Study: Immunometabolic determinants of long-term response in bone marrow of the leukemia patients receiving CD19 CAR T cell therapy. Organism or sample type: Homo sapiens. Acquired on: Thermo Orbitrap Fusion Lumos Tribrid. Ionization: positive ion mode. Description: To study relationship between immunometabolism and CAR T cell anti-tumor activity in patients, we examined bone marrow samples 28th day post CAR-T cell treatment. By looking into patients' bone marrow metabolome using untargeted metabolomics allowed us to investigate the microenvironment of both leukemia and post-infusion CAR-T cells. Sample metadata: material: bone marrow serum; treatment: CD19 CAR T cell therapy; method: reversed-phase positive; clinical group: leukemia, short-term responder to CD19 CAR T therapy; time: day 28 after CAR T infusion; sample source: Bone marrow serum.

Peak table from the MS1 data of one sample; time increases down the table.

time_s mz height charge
61 731.8432 8.1e6 -
61 765.8366 8.1e6 -
61 216.9228 4.8e7 -
61 420.8853 3.0e7 -
61 352.8976 1.8e7 -
61 175.1190 1.6e7 -
61 490.8696 8.6e6 -
61 170.0924 7.8e6 -
62 191.0403 4.6e7 1
63 147.0764 6.4e7 1
63 130.0498 4.9e7 1
63 169.0583 3.2e7 1
64 162.1123 2.6e8 1
64 114.0660 4.2e7 1
64 203.0523 2.4e8 1
64 383.1154 1.6e7 1
64 258.1097 1.1e7 1
64 136.0479 6.9e6 1
65 118.0861 6.8e7 1
66 129.0657 1.5e7 1
67 132.0766 1.0e7 1
67 146.1175 1.4e7 1
68 138.0548 3.9e7 1
70 116.0706 1.1e8 1
70 118.0861 1.1e7 -
71 187.0578 1.3e7 1
72 130.0862 7.0e6 1
74 145.1049 2.4e7 1
74 144.1019 3.1e8 1
76 371.1011 1.8e7 -
78 185.0421 9.1e6 1
79 160.1332 1.8e7 1
82 126.1364 9.5e8 1
82 127.1393 5.4e7 1
82 125.1307 1.8e7 -
82 148.1184 1.0e7 1
83 118.0862 1.2e8 1
86 267.0587 8.1e6 1
87 139.9821 1.5e7 1
89 204.1229 1.0e8 1
